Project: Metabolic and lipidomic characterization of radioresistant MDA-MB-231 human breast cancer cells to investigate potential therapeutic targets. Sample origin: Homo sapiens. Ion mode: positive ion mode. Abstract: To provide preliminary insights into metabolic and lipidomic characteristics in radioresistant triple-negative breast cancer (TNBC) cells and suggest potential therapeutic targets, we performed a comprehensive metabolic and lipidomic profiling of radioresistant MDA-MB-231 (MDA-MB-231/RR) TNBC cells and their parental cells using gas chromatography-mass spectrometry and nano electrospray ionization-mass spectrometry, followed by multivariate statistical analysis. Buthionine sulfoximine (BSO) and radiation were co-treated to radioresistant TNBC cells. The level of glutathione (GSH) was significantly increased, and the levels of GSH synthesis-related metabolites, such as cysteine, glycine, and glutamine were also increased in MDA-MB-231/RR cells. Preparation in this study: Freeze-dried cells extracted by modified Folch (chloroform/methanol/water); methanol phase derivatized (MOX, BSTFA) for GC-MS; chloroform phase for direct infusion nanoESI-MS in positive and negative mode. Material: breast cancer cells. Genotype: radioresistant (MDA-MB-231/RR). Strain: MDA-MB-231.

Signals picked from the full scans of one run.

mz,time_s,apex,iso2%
746.4,92,2.7e4,-
824.6,92,2.4e4,-
614.7,92,2.6e4,-
615.2,92,2.5e4,-
776.3,92,2.4e4,-
1043.8,92,2.1e4,-
616.3,92,2.0e4,-
615.0,93,3.1e4,-
785.7,93,2.8e4,-
821.4,93,2.8e4,-
1015.3,93,2.7e4,-
616.9,93,2.2e4,-
718.3,93,2.2e4,-
686.1,93,2.1e4,-
1015.6,93,2.1e4,-
769.4,93,2.0e4,-
612.3,93,2.6e4,-
1007.4,93,2.2e4,-
1041.7,93,2.1e4,-
1071.5,93,2.0e4,-
591.5,93,2.0e4,-
687.0,93,2.3e4,-
791.0,93,2.1e4,-
777.4,93,2.0e4,-
1069.5,93,2.0e4,-
508.6,93,2.4e4,-
796.9,93,2.4e4,-
832.2,93,2.3e4,-
843.1,93,2.2e4,-
764.3,93,2.1e4,-
613.6,93,2.1e4,-
835.9,93,2.0e4,-
628.6,93,1.9e4,-
576.3,93,2.8e4,-
627.2,93,2.6e4,-
719.8,93,2.3e4,-
624.0,93,2.1e4,-
579.7,93,2.0e4,-
798.5,93,3.2e4,-
721.2,93,2.2e4,-
1169.2,93,2.2e4,-
626.4,93,2.2e4,-
706.5,93,2.1e4,-
580.5,93,2.0e4,-
766.4,93,2.0e4,-
703.5,93,2.8e4,-
641.0,93,2.5e4,-
1039.3,93,2.1e4,-
609.9,93,3.3e4,-
832.2,93,2.6e4,-
744.5,93,2.6e4,-
772.6,93,2.6e4,-
625.8,93,2.3e4,-
623.4,93,2.0e4,-
639.5,93,1.9e4,-
758.7,94,3.6e4,-
833.3,94,2.7e4,-
810.8,94,2.3e4,-
608.5,94,2.8e4,-
735.7,94,2.2e4,-
831.0,94,2.2e4,-
627.6,94,2.0e4,-
749.6,94,2.0e4,-
532.2,94,3.2e4,-
808.5,94,3.0e4,-
768.7,94,2.8e4,-
797.7,94,2.7e4,-
704.9,94,2.5e4,-
684.4,94,2.4e4,-
748.5,94,2.2e4,-
799.6,94,3.3e4,-
563.2,94,2.9e4,-
814.5,94,2.4e4,-
796.0,94,2.4e4,-
806.5,94,2.3e4,-
1088.3,94,2.1e4,-
827.6,94,2.0e4,-
791.6,94,2.0e4,-
628.5,94,1.9e4,-
1014.2,94,3.5e4,-
816.6,94,3.3e4,-
810.5,94,2.7e4,-
1008.1,94,2.6e4,-
576.1,94,2.2e4,-
793.1,94,1.9e4,-
828.7,94,1.9e4,-
1037.8,94,1.9e4,-
782.6,94,3.6e4,-
815.0,94,3.4e4,-
612.0,94,3.1e4,-
762.6,94,3.1e4,-
895.4,94,2.9e4,-
563.3,94,2.8e4,-
1042.7,94,2.7e4,-
810.2,94,2.6e4,-
805.4,94,2.6e4,-
733.1,94,2.5e4,-
774.7,94,2.4e4,-
1033.2,94,2.3e4,-
754.6,94,2.3e4,-
830.6,94,2.2e4,-
614.2,94,2.1e4,-
1168.4,94,2.1e4,-
850.1,94,2.0e4,-
826.9,94,2.0e4,-
1033.7,94,2.0e4,-
798.0,94,3.0e4,-
1035.2,94,2.6e4,-
792.5,94,2.3e4,-
826.5,94,2.2e4,-
1071.1,94,2.1e4,-
895.6,94,3.2e4,-
808.7,94,3.0e4,-
797.6,94,2.8e4,-
507.3,94,2.5e4,-
630.9,94,2.1e4,-
615.8,94,2.0e4,-
634.7,94,2.0e4,-
641.1,95,2.5e4,-
831.2,95,2.5e4,-
829.3,95,2.0e4,-
985.2,95,3.3e4,-
789.8,95,3.2e4,-
762.8,95,2.8e4,-
1036.0,95,2.6e4,-
617.0,95,2.1e4,-
778.5,95,1.9e4,-
586.0,95,3.3e4,-
1036.1,95,3.2e4,-
612.9,95,3.1e4,-
798.8,95,3.1e4,-
747.5,95,2.4e4,-
721.4,95,2.3e4,-
718.4,95,2.2e4,-
785.6,95,3.5e4,-
759.8,95,3.4e4,-
734.6,95,3.4e4,-
805.2,95,3.2e4,-
809.2,95,2.8e4,-
608.1,95,2.6e4,-
575.5,95,2.6e4,-
791.2,95,2.0e4,-
607.3,95,2.0e4,-
613.3,95,1.9e4,-
817.3,95,3.3e4,-
733.5,95,3.2e4,-
832.5,95,2.7e4,-
684.1,95,2.5e4,-
733.9,95,2.3e4,-
1169.6,95,3.4e4,-
796.8,95,2.2e4,-
1042.0,95,2.1e4,-
1008.4,95,2.1e4,-
707.4,95,2.1e4,-
849.5,95,1.9e4,-
780.5,95,1.9e4,-
766.6,95,2.6e4,-
688.0,95,2.0e4,-
830.3,95,2.0e4,-
747.5,95,1.9e4,-
790.1,95,1.9e4,-
811.3,95,2.2e4,-
756.6,95,2.0e4,-
783.5,96,3.2e4,-
896.6,96,3.1e4,-
759.3,96,3.0e4,-
768.4,96,2.6e4,-
630.8,96,2.1e4,-
824.4,96,2.1e4,-
778.2,96,2.1e4,-
822.2,96,1.9e4,-
806.4,96,1.9e4,-
840.7,96,2.5e4,-
624.2,96,2.5e4,-
586.3,96,2.5e4,-
836.5,96,2.4e4,-
622.9,96,2.2e4,-
748.3,96,2.1e4,-
931.4,96,2.0e4,-
730.6,96,2.0e4,-
584.2,96,1.9e4,-
814.4,96,1.9e4,-
592.8,96,3.5e4,-
895.6,96,3.2e4,-
896.9,96,3.0e4,-
785.9,96,2.8e4,-
1009.6,96,2.8e4,-
721.1,96,2.8e4,-
1168.4,96,2.5e4,-
704.5,96,2.4e4,-
532.5,96,2.2e4,-
776.5,96,2.1e4,-
677.0,96,2.1e4,-
777.0,96,2.1e4,-
704.8,96,1.9e4,-
633.1,96,1.9e4,-
844.2,96,1.9e4,-
625.0,96,3.3e4,-
805.2,96,3.0e4,-
785.4,96,2.7e4,-
